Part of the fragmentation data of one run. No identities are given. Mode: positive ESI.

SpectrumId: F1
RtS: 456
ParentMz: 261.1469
mass_to_charge: [141.0374, 98.9743]
y: [34, 100]

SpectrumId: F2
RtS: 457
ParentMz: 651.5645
mass_to_charge: [651.5613, 261.1239, 261.1004, 88.1152, 59.0640]
y: [100, 3, 3, 1, 18]

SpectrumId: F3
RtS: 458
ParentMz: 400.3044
mass_to_charge: [400.3084, 383.2804, 327.1934, 277.2121, 271.1511, 133.0851, 121.0607, 89.0575, 88.1130]
y: [65, 66, 4, 4, 100, 27, 12, 9, 31]

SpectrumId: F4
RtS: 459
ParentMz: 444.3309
mass_to_charge: [444.3283, 427.3871, 427.3016, 315.1798, 185.1156]
y: [100, 3, 42, 29, 3]

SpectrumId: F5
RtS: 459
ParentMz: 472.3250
mass_to_charge: [472.3202, 427.3104, 315.1926, 165.0941, 165.0865, 73.0317]
y: [100, 15, 13, 2, 6, 10]

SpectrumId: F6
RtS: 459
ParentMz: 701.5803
mass_to_charge: [369.3481, 184.0727, 59.0793, 59.0631]
y: [22, 100, 22, 80]

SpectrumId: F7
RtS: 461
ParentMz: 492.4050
mass_to_charge: [492.4097, 475.2976, 475.2776, 462.2584, 391.2859, 363.1753, 363.1530, 307.1001, 251.0429, 102.1290, 100.1107]
y: [48, 22, 17, 11, 20, 49, 15, 13, 4, 100, 11]

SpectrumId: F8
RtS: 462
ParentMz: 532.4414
mass_to_charge: [515.4380, 515.4068, 515.3591, 403.2302, 329.2231, 329.2092, 277.2109, 233.1924, 209.1135, 143.0154, 133.0789, 115.0252, 89.0086]
y: [18, 100, 36, 18, 7, 21, 22, 14, 8, 22, 5, 8, 8]

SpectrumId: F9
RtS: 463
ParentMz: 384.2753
mass_to_charge: [384.2739, 255.1284, 255.1096, 227.1360, 57.0725]
y: [100, 28, 4, 11, 9]

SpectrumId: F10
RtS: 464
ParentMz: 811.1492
mass_to_charge: [811.1459, 808.0579, 792.6995, 792.6630, 752.5851, 751.5779, 750.5746, 630.6390, 630.6046, 627.5916, 627.5421, 626.5724, 612.5906, 184.0703]
y: [6, 9, 4, 22, 3, 100, 16, 4, 4, 70, 9, 7, 5, 39]

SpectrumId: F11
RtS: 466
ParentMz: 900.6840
mass_to_charge: [900.6776, 842.6602, 842.6274, 813.6807, 813.6202, 787.6580, 602.3503, 184.0724]
y: [100, 1, 1, 35, 1, 1, 1, 20]

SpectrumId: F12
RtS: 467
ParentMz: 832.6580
mass_to_charge: [832.6572, 803.1319, 774.6383, 774.5754, 773.5356, 773.5093, 691.6085, 691.5919, 652.6083, 649.5382, 649.5127, 630.6165, 627.5386, 626.5808, 613.5839, 612.6104, 612.5839, 186.0811, 184.0751]
y: [100, 2, 22, 1, 2, 5, 1, 3, 1, 4, 7, 4, 1, 2, 1, 5, 1, 1, 8]

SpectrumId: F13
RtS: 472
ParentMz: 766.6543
mass_to_charge: [766.6524, 707.4938, 625.5148, 604.6273, 604.5948, 588.6106, 586.5899, 581.5428, 579.5290, 574.5880, 340.3605, 282.2790, 264.2677, 252.2697, 250.2520, 236.2382, 184.0733]
y: [100, 1, 1, 1, 4, 2, 6, 2, 1, 1, 1, 1, 16, 1, 1, 1, 7]

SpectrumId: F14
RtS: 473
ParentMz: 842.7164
mass_to_charge: [836.6651, 835.6885, 835.6635, 824.6921, 784.5817, 783.5302, 782.5375, 680.6592, 662.6337, 659.5128, 575.5080, 186.0810, 185.0784, 184.0727]
y: [4, 4, 6, 5, 100, 8, 4, 5, 7, 4, 4, 4, 5, 48]

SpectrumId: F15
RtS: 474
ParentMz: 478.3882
mass_to_charge: [478.3843, 337.2719, 88.1135]
y: [96, 6, 100]

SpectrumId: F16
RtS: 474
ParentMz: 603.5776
mass_to_charge: [603.5763, 530.5082, 530.4932]
y: [100, 2, 8]

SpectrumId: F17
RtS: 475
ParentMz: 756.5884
mass_to_charge: [756.5844, 615.5673, 597.5609, 494.3796, 460.3002, 420.3217, 337.2724, 335.3358, 263.2314, 184.0744]
y: [100, 7, 1, 1, 2, 18, 25, 1, 1, 6]

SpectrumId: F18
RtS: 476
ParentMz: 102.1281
mass_to_charge: [102.1302, 60.0845, 60.0480, 58.0683]
y: [100, 24, 27, 2]

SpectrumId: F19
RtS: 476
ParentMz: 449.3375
mass_to_charge: [449.3406, 59.0636]
y: [100, 52]

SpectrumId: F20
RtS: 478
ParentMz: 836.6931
mass_to_charge: [777.5948, 776.5942, 653.6025, 652.5997, 184.0739]
y: [100, 10, 52, 8, 4]

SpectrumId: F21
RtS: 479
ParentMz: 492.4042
mass_to_charge: [492.4114, 475.3029, 475.2748, 419.2351, 383.0699, 363.1737, 307.1150, 102.1278, 101.1104]
y: [63, 19, 3, 19, 3, 36, 8, 100, 6]

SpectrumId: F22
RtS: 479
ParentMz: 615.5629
mass_to_charge: [580.5270, 579.5322, 578.5202, 342.2943, 340.2918, 315.2782, 313.2771]
y: [100, 15, 7, 5, 4, 6, 4]

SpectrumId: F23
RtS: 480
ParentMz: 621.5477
mass_to_charge: [621.5386, 604.4186, 603.6195, 603.5831, 603.5376, 584.5679, 339.2888, 265.2626, 263.2584, 262.2409, 254.2487, 237.2400, 236.2304]
y: [100, 9, 14, 67, 47, 2, 63, 20, 6, 6, 5, 18, 24]

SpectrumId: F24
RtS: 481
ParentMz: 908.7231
mass_to_charge: [908.7122, 850.6911, 850.6608, 850.6166, 823.6771, 823.6518, 813.3551, 492.3678, 184.0751]
y: [16, 12, 100, 7, 11, 9, 5, 4, 20]

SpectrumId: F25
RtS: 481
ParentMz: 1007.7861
mass_to_charge: [1007.7896, 947.6581, 617.5112, 413.2650]
y: [34, 4, 100, 67]

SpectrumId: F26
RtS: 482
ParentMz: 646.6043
mass_to_charge: [628.6018, 610.5988, 288.2368, 282.2788, 280.2650, 264.2680, 262.2527]
y: [100, 13, 3, 6, 5, 19, 34]

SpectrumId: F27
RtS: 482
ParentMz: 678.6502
mass_to_charge: [678.6480, 626.4639, 601.5083, 580.5677, 580.5385, 379.3172, 379.2843, 88.1146, 59.0673, 59.0604]
y: [100, 4, 17, 4, 11, 4, 16, 2, 3, 3]

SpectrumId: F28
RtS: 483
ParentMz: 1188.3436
mass_to_charge: [824.6651]
y: [100]

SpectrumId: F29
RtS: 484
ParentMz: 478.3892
mass_to_charge: [478.3887, 88.1136]
y: [100, 67]

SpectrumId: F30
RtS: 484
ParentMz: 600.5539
mass_to_charge: [600.5563, 583.4463, 565.5098, 415.2519, 383.3144, 369.3567, 341.2805, 327.2910, 313.2791, 299.2438, 177.1094, 133.0874, 89.0583]
y: [72, 16, 100, 44, 31, 4, 4, 20, 19, 5, 15, 10, 9]

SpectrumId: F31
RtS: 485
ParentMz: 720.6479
mass_to_charge: [720.6465, 703.5628, 660.5009, 660.4633, 603.5933, 579.5377, 370.3719, 369.3523, 351.2050, 322.2155, 321.2036, 313.1448, 184.0728, 100.1135, 83.0841]
y: [100, 3, 25, 3, 10, 69, 3, 17, 3, 8, 9, 7, 9, 33, 3]

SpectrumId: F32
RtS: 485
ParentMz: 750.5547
mass_to_charge: [750.5514, 692.5286, 477.3479, 88.1143]
y: [100, 1, 5, 13]

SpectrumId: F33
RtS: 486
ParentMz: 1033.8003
mass_to_charge: [1033.8069, 643.5846, 643.5248, 642.5647, 413.2671]
y: [38, 4, 100, 3, 32]

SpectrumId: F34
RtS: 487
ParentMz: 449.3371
mass_to_charge: [449.3376, 59.0631]
y: [100, 39]

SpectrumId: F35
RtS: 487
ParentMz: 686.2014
mass_to_charge: [686.2025, 430.0797, 420.8244]
y: [100, 23, 11]

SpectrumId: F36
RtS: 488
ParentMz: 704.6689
mass_to_charge: [646.6144, 606.4838, 185.0812, 184.0745, 59.0622]
y: [15, 22, 28, 100, 13]

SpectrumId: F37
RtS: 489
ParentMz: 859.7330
mass_to_charge: [801.6815, 800.6486, 386.2744, 184.0714]
y: [100, 4, 5, 15]

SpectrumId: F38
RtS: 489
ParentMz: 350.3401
mass_to_charge: [350.3389, 308.1794, 297.9204, 267.1375, 127.0852, 113.0642, 98.9868, 88.1143, 86.0969, 73.0317]
y: [100, 7, 9, 3, 6, 4, 5, 5, 4, 5]

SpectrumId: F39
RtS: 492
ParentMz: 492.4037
mass_to_charge: [475.3217, 475.2955, 391.2834, 363.1779, 251.0473, 149.0180, 102.1296, 101.1104]
y: [5, 20, 16, 21, 5, 8, 100, 5]

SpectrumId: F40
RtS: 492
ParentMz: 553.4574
mass_to_charge: [553.4590, 223.1439]
y: [100, 6]

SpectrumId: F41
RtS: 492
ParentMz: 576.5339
mass_to_charge: [559.4053, 559.3864, 559.3683, 447.2498, 277.2201, 165.0885, 133.0888, 102.1257]
y: [31, 41, 100, 19, 40, 17, 15, 35]

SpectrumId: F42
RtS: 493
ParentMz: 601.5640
mass_to_charge: [601.5669, 584.4578, 566.5225, 528.5157, 528.4795, 510.4743, 440.4049, 416.2778, 416.2455, 415.2596, 415.2402, 384.3062, 383.3204, 233.1120, 133.0849, 89.0585, 88.1177]
y: [100, 5, 6, 2, 18, 1, 6, 1, 2, 2, 3, 1, 3, 5, 4, 1, 1]

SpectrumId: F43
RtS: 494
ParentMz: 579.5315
mass_to_charge: [579.5308, 85.1059]
y: [100, 1]

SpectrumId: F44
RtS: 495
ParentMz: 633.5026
mass_to_charge: [633.5060, 517.4256, 405.2997]
y: [100, 2, 4]

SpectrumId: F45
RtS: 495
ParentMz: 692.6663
mass_to_charge: [692.6719, 675.5869, 184.0774, 100.1203, 88.1118, 59.0659]
y: [100, 29, 7, 2, 3, 7]

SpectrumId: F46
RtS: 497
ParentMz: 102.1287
mass_to_charge: [102.1301, 60.0847, 60.0473, 58.0677]
y: [100, 27, 20, 1]

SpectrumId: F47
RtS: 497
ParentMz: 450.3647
mass_to_charge: [433.2195, 419.8476, 411.3213, 60.0848, 60.0624, 59.0625]
y: [28, 18, 41, 7, 10, 100]

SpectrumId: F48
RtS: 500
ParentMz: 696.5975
mass_to_charge: [696.5892, 679.4307, 661.5559, 623.3637, 581.5418, 567.3038, 511.2392, 369.3486, 293.2040, 229.1918, 203.1850, 147.1235, 100.1136]
y: [92, 68, 12, 67, 100, 23, 85, 67, 7, 3, 5, 7, 5]

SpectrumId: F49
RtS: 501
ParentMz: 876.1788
mass_to_charge: [876.1802, 846.1837, 846.1620, 845.6693, 839.6929, 838.6932, 838.6731, 837.6929, 837.6641, 817.7707, 817.7062, 817.6696, 816.6938, 816.6304, 788.6022, 779.6150, 778.6198, 778.5926, 655.6295, 630.4658, 522.4516, 184.0733]
y: [100, 5, 26, 15, 5, 4, 5, 10, 21, 4, 76, 14, 7, 8, 6, 16, 5, 9, 3, 7, 4, 60]

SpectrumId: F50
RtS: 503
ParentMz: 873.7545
mass_to_charge: [873.7432, 815.6976, 814.5799, 786.6004, 184.0725]
y: [25, 100, 12, 11, 23]

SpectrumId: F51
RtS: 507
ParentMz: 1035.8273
mass_to_charge: [1018.8127, 645.5944, 645.5440, 644.5917, 414.2654, 413.2651]
y: [7, 100, 100, 64, 6, 77]

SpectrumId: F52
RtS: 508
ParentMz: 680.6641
mass_to_charge: [680.6643, 663.5628, 663.4521, 645.5604, 607.3903, 603.5356, 575.5024, 551.3256, 547.4786, 519.4437, 495.2660, 463.3892, 439.1986, 435.3461, 409.3306, 407.3164, 383.3156, 381.3026, 379.2849, 369.3545, 319.2658, 59.0627]
y: [96, 5, 100, 5, 43, 8, 62, 18, 18, 7, 16, 7, 6, 16, 11, 72, 72, 30, 5, 11, 4, 10]

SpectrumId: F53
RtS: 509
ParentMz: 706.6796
mass_to_charge: [706.6796, 689.5789, 671.5800, 630.6136, 629.5355, 605.5875, 591.5576, 573.5111, 519.4583, 517.4159, 491.4082, 489.4022, 489.3839, 409.3356, 370.3603, 370.3447, 369.3363, 337.2211, 264.2684, 184.0709, 59.0635]
y: [100, 1, 7, 6, 12, 8, 3, 3, 3, 2, 3, 2, 4, 12, 6, 2, 2, 2, 2, 6, 9]

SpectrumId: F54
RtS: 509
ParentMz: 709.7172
mass_to_charge: [709.7164, 664.4316, 622.6274, 622.6064, 608.3989, 604.6074, 604.5870, 586.5939, 236.2412, 236.2309, 88.1138]
y: [100, 7, 3, 11, 4, 15, 8, 1, 4, 3, 25]

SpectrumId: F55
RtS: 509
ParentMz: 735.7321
mass_to_charge: [735.7314, 718.5246, 675.5575, 648.6263, 636.6296, 636.6042, 630.6193, 618.6486, 618.6175, 612.6047, 367.1871, 345.2159, 339.2965, 282.2759, 278.2991, 264.2689, 185.0773, 184.0740, 88.1132, 59.0634]
y: [100, 10, 3, 8, 5, 1, 21, 6, 6, 3, 1, 2, 5, 5, 1, 4, 2, 8, 26, 3]

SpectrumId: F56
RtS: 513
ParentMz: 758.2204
mass_to_charge: [758.2191, 741.1899, 503.1078, 429.0844, 415.0345, 401.0044, 355.0685, 341.0175, 326.9633, 295.1052, 281.0512, 266.9950, 221.0828, 207.0350, 184.0750, 147.0666, 73.0487]
y: [100, 1, 14, 10, 5, 1, 5, 8, 2, 1, 18, 1, 3, 2, 2, 1, 1]

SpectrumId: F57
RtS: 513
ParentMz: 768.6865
mass_to_charge: [627.5500, 579.5334, 369.3441, 362.2702, 361.2911, 361.2723, 310.3121, 308.2984, 282.2792, 184.0727, 124.9984, 123.1166, 88.1126]
y: [17, 52, 19, 6, 14, 43, 100, 9, 6, 58, 4, 4, 32]

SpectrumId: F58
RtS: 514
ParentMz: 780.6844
mass_to_charge: [780.6770, 745.6277, 744.4503, 721.5231, 721.4791, 597.4826, 597.4542, 577.5287, 575.5051, 507.4099, 481.3450, 479.3266, 467.4044, 465.2397, 369.3617, 223.0461, 184.0733, 146.9814, 125.0055, 100.1139]
y: [100, 17, 9, 12, 72, 48, 6, 3, 20, 20, 4, 3, 4, 3, 5, 3, 10, 5, 3, 10]

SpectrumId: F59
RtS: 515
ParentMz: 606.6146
mass_to_charge: [606.6192, 588.6255, 588.6046, 340.3614, 340.3439, 284.2940, 266.2869]
y: [100, 2, 15, 2, 2, 4, 19]

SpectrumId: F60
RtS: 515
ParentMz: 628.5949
mass_to_charge: [628.5993, 593.5507, 495.4392, 467.4202, 439.3701, 411.3574, 411.3484, 383.3240, 355.3262, 341.3092, 327.2818, 313.2719]
y: [100, 50, 2, 8, 6, 4, 18, 18, 5, 16, 7, 5]

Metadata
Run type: pooled QC
Method: QTOF positive mode
Project: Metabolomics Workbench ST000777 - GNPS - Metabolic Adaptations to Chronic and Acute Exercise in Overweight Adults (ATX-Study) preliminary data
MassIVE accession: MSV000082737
